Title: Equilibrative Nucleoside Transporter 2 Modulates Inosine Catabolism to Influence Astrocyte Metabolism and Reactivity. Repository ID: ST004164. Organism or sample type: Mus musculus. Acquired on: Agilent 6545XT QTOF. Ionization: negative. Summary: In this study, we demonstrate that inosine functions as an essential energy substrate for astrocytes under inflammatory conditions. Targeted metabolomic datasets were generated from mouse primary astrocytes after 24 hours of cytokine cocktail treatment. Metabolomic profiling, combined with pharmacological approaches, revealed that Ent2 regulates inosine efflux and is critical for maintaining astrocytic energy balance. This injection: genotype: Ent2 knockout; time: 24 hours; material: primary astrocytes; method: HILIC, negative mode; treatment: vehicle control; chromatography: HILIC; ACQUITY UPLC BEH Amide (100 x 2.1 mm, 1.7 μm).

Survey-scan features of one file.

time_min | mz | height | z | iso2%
10.09 | 79.0 | 1.0e3 | - | -
10.12 | 197.0 | 1.7e3 | - | -
10.20 | 120.0 | 4.1e2 | - | -
10.21 | 463.1 | 3.9e2 | - | -
10.22 | 79.0 | 8.0e2 | - | -
10.22 | 197.0 | 1.6e3 | - | -
10.25 | 120.0 | 3.9e2 | - | -
10.32 | 372.1 | 3.7e2 | - | -
10.47 | 197.0 | 1.9e3 | - | -
10.48 | 79.0 | 7.3e2 | - | -
10.49 | 344.0 | 3.8e2 | - | -
10.59 | 120.0 | 3.8e2 | - | -
10.62 | 396.9 | 4.2e2 | - | -
10.62 | 456.0 | 4.2e2 | - | -
10.63 | 79.0 | 7.3e2 | - | -
10.63 | 463.0 | 3.8e2 | - | -
10.65 | 85.0 | 4.1e2 | - | -
10.69 | 489.4 | 5.0e2 | - | -
10.70 | 111.0 | 4.5e2 | - | -
10.71 | 79.0 | 7.1e2 | - | -
10.74 | 120.0 | 3.9e2 | - | -
10.75 | 79.0 | 7.4e2 | - | -
10.77 | 66.0 | 4.1e2 | - | -
10.77 | 467.0 | 4.3e2 | - | -
10.79 | 77.0 | 1.1e4 | - | -
10.80 | 79.0 | 8.4e2 | - | -
10.82 | 463.0 | 4.3e2 | - | -
10.85 | 175.0 | 7.5e2 | - | -
10.87 | 79.0 | 8.5e2 | - | -
10.89 | 463.0 | 4.8e2 | - | -
10.91 | 197.0 | 1.6e3 | - | -
10.92 | 489.1 | 3.7e2 | - | -
10.92 | 281.5 | 3.7e2 | - | -
10.93 | 456.0 | 3.8e2 | - | -
10.94 | 463.1 | 5.7e2 | - | -
10.97 | 120.0 | 4.1e2 | - | -
10.99 | 79.0 | 6.8e2 | - | -
11.02 | 208.0 | 3.8e2 | - | -
11.03 | 80.9 | 3.8e2 | - | -
11.12 | 463.0 | 4.6e2 | - | -
11.14 | 281.1 | 3.9e2 | - | -
11.16 | 120.0 | 4.4e2 | - | -
11.17 | 79.0 | 8.6e2 | - | -
11.17 | 197.0 | 1.7e3 | - | -
11.20 | 120.0 | 4.5e2 | - | -
11.22 | 62.0 | 3.7e2 | - | -
11.24 | 272.1 | 4.3e2 | - | -
11.25 | 79.0 | 7.8e2 | - | -
11.27 | 233.0 | 4.0e2 | - | -
11.28 | 463.0 | 4.9e2 | - | -
11.28 | 456.0 | 3.8e2 | - | -
11.29 | 120.0 | 5.3e2 | - | -
11.30 | 265.1 | 1.1e3 | - | -
11.30 | 79.0 | 7.8e2 | - | -
11.30 | 467.3 | 4.6e2 | - | -
11.31 | 396.9 | 6.8e2 | - | -
11.31 | 292.9 | 9.1e2 | - | -
11.32 | 456.0 | 3.9e2 | - | -
11.33 | 463.0 | 5.4e2 | - | -
11.34 | 234.0 | 5.8e2 | - | -
11.34 | 469.4 | 4.8e2 | - | -
11.35 | 257.0 | 8.5e2 | - | -
11.35 | 120.0 | 6.0e2 | - | -
11.35 | 163.1 | 4.7e2 | - | -
11.35 | 282.7 | 4.2e2 | - | -
11.35 | 471.3 | 3.9e2 | - | -
11.37 | 258.9 | 6.9e2 | - | -
11.38 | 79.0 | 8.0e2 | - | -
11.38 | 281.1 | 4.1e2 | - | -
11.38 | 477.4 | 3.9e2 | - | -
11.38 | 456.0 | 3.7e2 | - | -
11.39 | 312.1 | 5.1e2 | - | -
11.40 | 463.0 | 5.7e2 | - | -
11.40 | 466.9 | 4.8e2 | - | -
11.40 | 462.5 | 4.2e2 | - | -
11.41 | 360.9 | 5.4e2 | - | -
11.41 | 466.9 | 7.2e2 | - | -
11.42 | 197.0 | 1.4e3 | - | -
11.42 | 396.9 | 7.7e2 | - | -
11.42 | 344.0 | 4.4e2 | - | -
11.43 | 335.9 | 5.1e2 | - | -
11.43 | 434.1 | 4.0e2 | - | -
11.44 | 483.1 | 4.6e2 | - | -
11.45 | 336.9 | 1.9e3 | 1 | -
11.45 | 417.1 | 7.2e2 | - | -
11.45 | 79.0 | 7.2e2 | - | -
11.45 | 544.1 | 4.2e2 | - | -
11.46 | 463.1 | 6.2e2 | - | -
11.46 | 260.1 | 6.0e2 | - | -
11.46 | 396.9 | 5.7e2 | - | -
11.46 | 456.0 | 4.8e2 | - | -
11.46 | 347.1 | 3.8e2 | - | -
11.46 | 467.1 | 6.2e2 | - | -
11.46 | 550.1 | 4.4e2 | - | -
11.47 | 237.6 | 5.4e2 | - | -
11.49 | 189.0 | 8.4e2 | - | -
11.49 | 426.1 | 7.3e2 | - | -
11.49 | 544.8 | 5.4e2 | - | -
11.50 | 251.0 | 4.9e2 | - | -
11.51 | 234.0 | 7.4e2 | - | -
11.51 | 373.1 | 3.8e2 | - | -
11.52 | 463.0 | 7.3e2 | - | -
11.53 | 208.0 | 6.7e2 | - | -
11.53 | 489.7 | 5.9e2 | - | -
11.53 | 550.4 | 4.7e2 | - | -
11.53 | 426.6 | 4.3e2 | - | -
11.53 | 474.8 | 4.1e2 | - | -
11.53 | 382.1 | 3.9e2 | - | -
11.53 | 490.1 | 3.8e2 | - | -
11.54 | 467.0 | 5.7e2 | - | -
11.55 | 79.0 | 4.5e2 | - | -
11.56 | 617.1 | 5.5e2 | - | -
11.56 | 545.1 | 3.7e2 | - | -
11.56 | 303.5 | 9.1e2 | - | -
11.56 | 544.4 | 5.9e2 | - | -
11.56 | 463.4 | 4.1e2 | - | -
11.56 | 434.1 | 4.1e2 | - | -
11.58 | 467.1 | 7.3e2 | - | -
11.58 | 436.1 | 6.8e2 | - | -
11.59 | 259.6 | 1.5e3 | - | -
11.59 | 483.7 | 1.0e3 | - | -
11.59 | 120.0 | 5.6e2 | - | -
11.60 | 608.1 | 4.7e2 | - | -
11.61 | 381.7 | 3.7e2 | - | -
11.61 | 462.9 | 5.0e2 | - | -
11.61 | 489.1 | 4.8e2 | - | -
11.61 | 347.1 | 4.4e2 | - | -
11.62 | 234.0 | 6.9e2 | - | -
11.62 | 272.1 | 4.6e2 | - | -
11.64 | 435.1 | 2.9e3 | - | -
11.65 | 164.0 | 1.6e3 | - | -
11.65 | 456.1 | 4.5e2 | - | -
11.66 | 252.0 | 9.9e2 | - | -
11.66 | 471.4 | 3.9e2 | - | -
11.67 | 396.4 | 3.9e2 | - | -
11.70 | 490.1 | 3.9e2 | - | -
11.71 | 469.1 | 7.9e2 | - | -
11.71 | 468.7 | 4.3e2 | - | -
11.71 | 463.1 | 6.6e2 | - | -
11.72 | 489.4 | 6.3e2 | - | -
11.73 | 66.0 | 4.2e2 | - | -
11.73 | 451.8 | 3.9e2 | - | -
11.74 | 478.1 | 6.7e2 | - | -
11.75 | 484.1 | 7.9e2 | - | -
11.76 | 483.4 | 8.7e2 | - | -
11.78 | 120.0 | 6.3e2 | - | -
11.78 | 478.4 | 4.2e2 | - | -
11.82 | 477.7 | 8.4e2 | - | -
11.82 | 463.1 | 6.9e2 | - | -
11.82 | 623.1 | 4.0e2 | - | -
11.83 | 416.1 | 6.3e2 | - | -
11.85 | 281.5 | 4.8e2 | - | -
11.85 | 477.4 | 4.5e2 | - | -
11.85 | 455.8 | 3.9e2 | - | -
11.86 | 471.4 | 4.0e2 | - | -
11.88 | 463.0 | 6.5e2 | - | -
11.90 | 451.6 | 4.2e2 | - | -
11.91 | 467.3 | 4.6e2 | - | -
11.92 | 372.1 | 4.4e2 | - | -
11.92 | 460.1 | 3.8e2 | - | -
11.93 | 463.1 | 7.8e2 | - | -
11.94 | 622.8 | 3.8e2 | - | -
12.01 | 463.0 | 5.5e2 | - | -
12.01 | 456.0 | 4.6e2 | - | -
12.01 | 484.4 | 4.4e2 | - | -
12.06 | 80.9 | 4.5e2 | - | -
12.06 | 478.4 | 4.4e2 | - | -
12.08 | 463.0 | 5.8e2 | - | -
12.09 | 489.1 | 3.7e2 | - | -
12.11 | 451.8 | 3.9e2 | - | -
12.15 | 85.0 | 5.2e2 | - | -
12.19 | 463.0 | 5.4e2 | - | -
12.23 | 100.9 | 6.2e3 | - | -
12.23 | 83.0 | 1.3e3 | - | -
12.23 | 462.6 | 4.0e2 | - | -
12.24 | 98.9 | 2.1e4 | - | -
12.31 | 478.4 | 3.7e2 | - | -
12.36 | 147.0 | 1.0e3 | - | -
12.41 | 146.0 | 1.1e4 | - | -
12.44 | 467.1 | 3.8e2 | - | -
12.46 | 608.1 | 3.9e2 | - | -
12.65 | 190.0 | 5.4e3 | - | -
12.69 | 66.0 | 1.3e3 | - | -
12.69 | 463.1 | 4.0e2 | - | -
12.95 | 99.0 | 3.8e2 | - | -
13.04 | 234.0 | 1.7e3 | - | -
13.29 | 73.0 | 5.2e2 | - | -
13.35 | 157.0 | 3.7e2 | - | -
13.39 | 83.0 | 3.7e2 | - | -
13.57 | 147.0 | 4.7e2 | - | -
13.72 | 147.0 | 4.5e2 | - | -
13.98 | 99.0 | 4.2e2 | - | -
14.20 | 69.0 | 4.0e2 | - | -
15.01 | 73.0 | 4.0e2 | - | -
15.13 | 69.0 | 4.0e2 | - | -
15.26 | 157.0 | 4.1e2 | - | -
15.38 | 99.0 | 4.0e2 | - | -
15.47 | 121.0 | 4.0e2 | - | -
15.66 | 69.0 | 4.1e2 | - | -
